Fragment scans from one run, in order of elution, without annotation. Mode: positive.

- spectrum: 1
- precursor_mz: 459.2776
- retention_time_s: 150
(263.1427; 100)
(360.1937; 97)
(169.1351; 34)
(197.1311; 20)
(264.1445; 11)
(361.1990; 9)
(195.1149; 9)
(70.0694; 9)
(229.1559; 9)
(98.0628; 7)
(86.0985; 5)
(170.1412; 5)
(167.1186; 5)
(362.1962; 4)
(215.1420; 4)
(116.0716; 4)
(245.1365; 4)
(147.0724; 3)
(166.0846; 3)
(422.1523; 3)
(68.0522; 3)
(121.1034; 3)

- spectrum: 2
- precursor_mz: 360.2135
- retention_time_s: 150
(229.1578; 100)
(230.1578; 18)
(181.0998; 15)
(213.1043; 15)
(70.0640; 13)
(263.1425; 10)
(133.0855; 10)
(225.1087; 9)
(218.1348; 9)
(231.0963; 9)
(145.0642; 8)
(183.0693; 8)
(342.2150; 8)
(120.0815; 7)
(141.0997; 7)
(251.1036; 7)
(313.1126; 7)
(104.0548; 7)
(185.1102; 7)
(234.1390; 7)
(249.0776; 7)
(226.1523; 7)

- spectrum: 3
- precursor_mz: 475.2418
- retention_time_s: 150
(229.1586; 100)
(171.0799; 15)
(219.0876; 12)
(230.1621; 12)
(183.1488; 11)
(247.0763; 9)
(213.0948; 8)
(378.1729; 8)
(244.0334; 6)
(144.1062; 6)
(127.0885; 6)
(169.0666; 6)
(215.1514; 6)
(279.1678; 6)
(324.1714; 6)
(150.0657; 6)
(355.1639; 6)
(70.0648; 5)
(351.1871; 5)
(263.1322; 5)
(292.1481; 5)
(294.1342; 5)

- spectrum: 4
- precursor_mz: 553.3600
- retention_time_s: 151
(229.1579; 100)
(212.1054; 53)
(440.2516; 22)
(325.1896; 22)
(309.1496; 18)
(211.1465; 15)
(230.1613; 11)
(343.1989; 11)
(183.1520; 11)
(184.1115; 10)
(167.0848; 8)
(239.1414; 8)
(326.1819; 8)
(267.1362; 8)
(195.0794; 7)
(307.1758; 6)
(308.1635; 6)
(213.1078; 5)
(423.2273; 4)
(441.2552; 4)
(264.1383; 4)
(70.0673; 4)

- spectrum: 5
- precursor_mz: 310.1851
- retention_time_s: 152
(244.1708; 100)
(217.1342; 47)
(120.0867; 30)
(147.1148; 22)
(129.1026; 20)
(226.1561; 15)
(300.1630; 14)
(209.1297; 13)
(104.0554; 13)
(84.0795; 13)
(245.1644; 12)
(152.0867; 10)
(86.0965; 9)
(70.0646; 8)
(158.0551; 8)
(182.1388; 8)
(148.0655; 8)
(81.0547; 7)
(143.0748; 7)
(301.1754; 7)
(296.1924; 7)
(194.0876; 7)

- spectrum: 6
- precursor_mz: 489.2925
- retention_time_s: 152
(233.1309; 100)
(261.1251; 92)
(211.1462; 80)
(183.1516; 75)
(279.1378; 45)
(136.0788; 44)
(263.1390; 32)
(245.1301; 26)
(116.0715; 23)
(234.1348; 20)
(376.1840; 19)
(184.1572; 17)
(120.0813; 17)
(374.2073; 15)
(217.1348; 14)
(70.0646; 11)
(246.1284; 10)
(215.1367; 10)
(229.1228; 10)
(86.0983; 9)
(344.1863; 9)
(262.1204; 9)

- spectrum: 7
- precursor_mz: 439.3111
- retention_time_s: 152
(229.1574; 100)
(326.2094; 74)
(183.1509; 46)
(211.1457; 44)
(327.2136; 15)
(230.1590; 13)
(70.0666; 12)
(116.0724; 9)
(86.0991; 9)
(184.1550; 7)
(98.0643; 5)
(195.1152; 4)
(126.0579; 4)
(212.1514; 4)
(155.1597; 3)
(328.2096; 3)

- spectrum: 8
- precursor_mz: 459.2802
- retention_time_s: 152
(263.1407; 100)
(360.1927; 53)
(169.1349; 24)
(197.1307; 14)
(264.1451; 14)
(361.1975; 13)
(195.1195; 9)
(70.0689; 8)
(166.0888; 6)
(126.0572; 6)
(362.2035; 4)
(213.1280; 3)
(170.1403; 3)
(98.0630; 3)
(265.1396; 2)
(344.1828; 2)

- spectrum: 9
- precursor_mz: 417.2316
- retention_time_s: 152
(155.0835; 100)
(127.0892; 68)
(116.0713; 21)
(70.0682; 11)
(263.1372; 11)
(217.1400; 10)
(264.1704; 9)
(211.1462; 8)
(257.1589; 8)
(274.1555; 8)
(303.1657; 8)
(86.1001; 7)
(120.0837; 7)
(154.0739; 6)
(312.0415; 6)
(156.0793; 6)
(128.0813; 6)
(353.2080; 6)
(218.9636; 5)
(266.1803; 5)
(391.2180; 5)
(244.1684; 5)

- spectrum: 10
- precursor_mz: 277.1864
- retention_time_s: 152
(167.0836; 100)
(86.0994; 48)
(184.1200; 47)
(212.1064; 46)
(195.0792; 36)
(70.0673; 28)
(229.1524; 26)
(183.1514; 23)
(125.0737; 21)
(264.1361; 21)
(211.1436; 15)
(275.0284; 15)
(153.0629; 13)
(193.1386; 12)
(110.0203; 11)
(140.1060; 11)
(81.0375; 10)
(238.1642; 9)
(98.0630; 9)
(122.0616; 9)
(166.0630; 9)
(187.0837; 9)

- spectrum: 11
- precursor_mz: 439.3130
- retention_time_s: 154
(229.1584; 100)
(326.2106; 70)
(183.1527; 42)
(211.1460; 36)
(70.0668; 12)
(98.0620; 10)
(327.2129; 10)
(86.0978; 10)
(230.1621; 8)
(126.0589; 6)
(212.1509; 4)
(116.0741; 4)
(195.1153; 4)
(167.1534; 3)
(184.1537; 3)
(308.2025; 2)
(231.1622; 2)

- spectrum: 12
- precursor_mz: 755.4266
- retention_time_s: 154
(229.1565; 100)
(212.1063; 75)
(440.2519; 63)
(441.2503; 14)
(439.2870; 11)
(203.0679; 10)
(184.1073; 10)
(167.0829; 8)
(343.1986; 7)
(309.1504; 7)
(195.0820; 7)
(86.0975; 6)
(326.1999; 6)
(230.1610; 6)
(527.2446; 6)
(211.1408; 6)
(316.1547; 6)
(244.1376; 6)
(325.1820; 4)
(385.2002; 4)
(413.2127; 4)
(482.2307; 4)

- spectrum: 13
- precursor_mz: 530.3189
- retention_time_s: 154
(229.1564; 100)
(155.0831; 46)
(127.0903; 29)
(217.1370; 25)
(120.0832; 21)
(230.1626; 18)
(383.2244; 16)
(245.1292; 14)
(286.1795; 10)
(284.1453; 10)
(156.0854; 8)
(70.0700; 8)
(170.0633; 8)
(233.0841; 7)
(252.1310; 6)
(178.0845; 5)
(271.1326; 5)
(376.2116; 5)
(197.1277; 5)
(274.1562; 5)
(345.1572; 5)
(165.1528; 5)

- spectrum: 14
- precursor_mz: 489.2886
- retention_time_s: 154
(245.1315; 100)
(120.0831; 14)
(246.1325; 13)
(217.1376; 12)
(154.0745; 11)
(227.1084; 4)
(344.1762; 4)
(233.1302; 4)
(261.1279; 4)
(263.1328; 4)
(229.1520; 3)
(376.1539; 3)
(183.1495; 3)
(215.1405; 3)
(279.1338; 2)
(254.1308; 2)

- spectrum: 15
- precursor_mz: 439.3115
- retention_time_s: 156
(229.1586; 100)
(326.2117; 75)
(183.1529; 51)
(211.1481; 44)
(86.0986; 15)
(327.2175; 14)
(98.0617; 9)
(70.0674; 9)
(126.0586; 9)
(230.1622; 9)
(212.1501; 8)
(195.1173; 5)
(213.1278; 4)
(184.1557; 4)
(116.0736; 3)

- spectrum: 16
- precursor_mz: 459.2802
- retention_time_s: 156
(263.1437; 100)
(360.1956; 77)
(169.1374; 23)
(197.1312; 19)
(264.1459; 12)
(361.1992; 9)
(126.0573; 6)
(195.1182; 5)
(229.1572; 4)
(70.0680; 4)
(98.0635; 3)
(362.1968; 3)
(170.1460; 3)
(245.1333; 2)
(153.1413; 2)
(166.0916; 2)

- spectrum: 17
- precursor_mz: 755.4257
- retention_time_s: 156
(212.1061; 100)
(229.1583; 99)
(440.2536; 90)
(441.2542; 18)
(230.1605; 12)
(309.1523; 12)
(316.1528; 10)
(413.2065; 10)
(343.1991; 9)
(184.1106; 9)
(167.0865; 8)
(527.2527; 7)
(423.2236; 6)
(195.0779; 6)
(213.1075; 6)
(86.0991; 6)
(510.2253; 6)
(203.0709; 5)
(482.2275; 5)
(325.1916; 4)
(226.1250; 4)
(355.1628; 3)

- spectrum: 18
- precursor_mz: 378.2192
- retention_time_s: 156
(167.0830; 100)
(229.1574; 85)
(203.0677; 81)
(212.1048; 64)
(86.0979; 51)
(184.1141; 49)
(175.0742; 37)
(309.1526; 37)
(70.0663; 34)
(157.0643; 33)
(239.1517; 27)
(183.1503; 23)
(196.0754; 23)
(308.1617; 22)
(201.1281; 20)
(316.1659; 18)
(166.0916; 16)
(110.0289; 15)
(97.0812; 15)
(164.0901; 15)
(195.0808; 14)
(263.1431; 14)

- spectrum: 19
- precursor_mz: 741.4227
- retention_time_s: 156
(230.1163; 100)
(512.2878; 92)
(484.2929; 48)
(365.2211; 37)
(337.2287; 34)
(217.1404; 30)
(155.0836; 28)
(245.1333; 25)
(183.1520; 20)
(252.1387; 19)
(513.2921; 18)
(285.2033; 15)
(338.2343; 15)
(594.3184; 15)
(212.1059; 14)
(399.2055; 14)
(240.1750; 13)
(284.1495; 13)
(440.2559; 12)
(120.0842; 11)
(231.1205; 11)
(366.2214; 10)

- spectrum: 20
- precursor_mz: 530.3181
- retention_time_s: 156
(229.1565; 100)
(155.0845; 33)
(127.0883; 25)
(383.2327; 16)
(286.1870; 15)
(230.1564; 15)
(302.1581; 13)
(284.1367; 11)
(217.1434; 10)
(245.1332; 8)
(384.2547; 6)
(303.1601; 6)
(183.1581; 6)
(55.9854; 5)
(153.0556; 5)
(230.0587; 5)
(257.1164; 5)
(121.0826; 4)
(156.0827; 4)
(285.1487; 4)
(337.1760; 4)
(325.1252; 4)

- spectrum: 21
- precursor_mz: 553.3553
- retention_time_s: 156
(229.1580; 100)
(326.2111; 68)
(212.1023; 21)
(327.2129; 18)
(344.1819; 16)
(211.1444; 16)
(155.0865; 13)
(183.1447; 13)
(230.1598; 13)
(244.1274; 11)
(440.2566; 10)
(213.0975; 9)
(200.1488; 9)
(245.1171; 7)
(325.1889; 7)
(86.1030; 7)
(195.0884; 7)
(453.6933; 7)
(312.1891; 5)
(167.0872; 5)
(328.1895; 5)
(308.1626; 5)

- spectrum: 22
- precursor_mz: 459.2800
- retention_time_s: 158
(263.1424; 100)
(360.1958; 56)
(169.1362; 21)
(197.1301; 18)
(264.1440; 16)
(361.1972; 10)
(70.0678; 9)
(98.0590; 5)
(126.0589; 4)
(195.1160; 3)
(170.1396; 2)
(362.1995; 2)
(198.1316; 2)

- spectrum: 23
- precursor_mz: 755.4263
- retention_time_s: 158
(229.1580; 100)
(440.2523; 71)
(212.1064; 63)
(441.2552; 13)
(316.1538; 11)
(230.1600; 10)
(184.1125; 10)
(213.1086; 9)
(326.1770; 9)
(343.2000; 7)
(167.0845; 7)
(264.1323; 7)
(413.2043; 7)
(423.2263; 7)
(203.0684; 6)
(300.1239; 6)
(195.0790; 6)
(527.2473; 5)
(309.1493; 5)
(86.1004; 4)
(442.2566; 4)
(325.1876; 4)

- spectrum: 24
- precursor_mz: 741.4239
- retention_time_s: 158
(230.1173; 100)
(337.2264; 72)
(512.2856; 61)
(484.2916; 61)
(155.0838; 36)
(365.2242; 33)
(302.1565; 28)
(217.1393; 25)
(594.3264; 24)
(240.1733; 24)
(252.1426; 19)
(120.0842; 17)
(183.1544; 17)
(245.1355; 17)
(513.2935; 16)
(609.3430; 16)
(231.1261; 15)
(440.2521; 15)
(485.2964; 13)
(244.1353; 13)
(338.2256; 12)
(497.2707; 11)

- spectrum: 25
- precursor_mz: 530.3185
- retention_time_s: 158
(229.1567; 100)
(155.0835; 33)
(383.2305; 21)
(217.1379; 21)
(127.0907; 14)
(230.1612; 12)
(286.1813; 12)
(302.1526; 9)
(284.1435; 8)
(183.1526; 8)
(245.1352; 6)
(86.1004; 5)
(156.0826; 5)
(120.0855; 4)
(252.1328; 4)
(404.1330; 4)
(167.0837; 4)
(484.2914; 3)
(269.1532; 3)
(274.1537; 3)
(166.1047; 3)
(400.2088; 3)

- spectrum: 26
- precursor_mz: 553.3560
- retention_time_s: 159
(326.2122; 100)
(229.1578; 84)
(327.2141; 20)
(200.1415; 15)
(195.1166; 12)
(211.1486; 11)
(325.1890; 11)
(201.1237; 8)
(230.1628; 8)
(439.1984; 8)
(183.1534; 8)
(342.2392; 7)
(228.1394; 7)
(244.1340; 6)
(309.1432; 6)
(344.1880; 5)
(70.0720; 5)
(86.1006; 5)
(266.1604; 5)
(119.0641; 5)
(141.1000; 5)
(116.0718; 4)

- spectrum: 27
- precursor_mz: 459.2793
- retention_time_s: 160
(263.1416; 100)
(360.1956; 64)
(169.1364; 34)
(197.1299; 26)
(361.1936; 14)
(264.1458; 12)
(70.0682; 9)
(126.0570; 8)
(170.1425; 6)
(364.2213; 5)
(265.1422; 5)
(195.1170; 4)
(213.1278; 4)
(167.1190; 3)
(230.1577; 3)
(98.0609; 3)
(251.1390; 3)
(166.0864; 3)
(183.1559; 3)
(72.0798; 3)
(198.0923; 2)

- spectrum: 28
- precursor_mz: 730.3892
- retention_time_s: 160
(244.1686; 100)
(340.1336; 26)
(217.1349; 21)
(226.1579; 15)
(245.1666; 14)
(488.2904; 14)
(459.2024; 10)
(147.1147; 9)
(391.2254; 7)
(489.2887; 6)
(167.0851; 6)
(487.2026; 6)
(257.0882; 5)
(243.0916; 5)
(341.1396; 5)
(229.1535; 4)
(227.1530; 4)
(215.0893; 3)
(129.1070; 3)
(70.0687; 3)
(130.0881; 3)
(439.2842; 3)

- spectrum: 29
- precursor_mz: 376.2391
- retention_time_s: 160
(229.1579; 100)
(120.0852; 29)
(70.0694; 16)
(230.1578; 11)
(183.1472; 10)
(130.0663; 7)
(116.0748; 6)
(263.1386; 6)
(292.1594; 6)
(310.1202; 5)
(84.0955; 5)
(240.0673; 5)
(133.0342; 5)
(205.1001; 5)
(103.0568; 5)
(215.0489; 5)
(86.1004; 4)
(155.1206; 4)
(182.0878; 4)
(237.1576; 4)
(244.1633; 4)
(168.0737; 4)

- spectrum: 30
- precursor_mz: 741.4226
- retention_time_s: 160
(230.1145; 100)
(512.2853; 72)
(337.2245; 44)
(155.0839; 41)
(365.2160; 39)
(252.1376; 35)
(484.2939; 35)
(183.1523; 33)
(244.1347; 26)
(497.2640; 23)
(513.2899; 22)
(217.1393; 21)
(485.3048; 19)
(302.1536; 17)
(245.1374; 15)
(284.1549; 15)
(609.3240; 14)
(439.2911; 14)
(133.0636; 13)
(285.1961; 13)
(399.1965; 13)
(415.2321; 12)

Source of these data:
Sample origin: Pseudomonas aeruginosa
MS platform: microTOF LC
Study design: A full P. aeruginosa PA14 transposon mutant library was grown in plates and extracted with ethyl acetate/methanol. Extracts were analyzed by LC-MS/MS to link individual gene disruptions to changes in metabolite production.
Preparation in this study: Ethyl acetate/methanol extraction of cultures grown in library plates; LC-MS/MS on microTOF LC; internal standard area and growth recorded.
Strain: PA14
Genotype: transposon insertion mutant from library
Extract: ethyl acetate/methanol
Title: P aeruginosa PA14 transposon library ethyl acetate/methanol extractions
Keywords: proteomics
Repository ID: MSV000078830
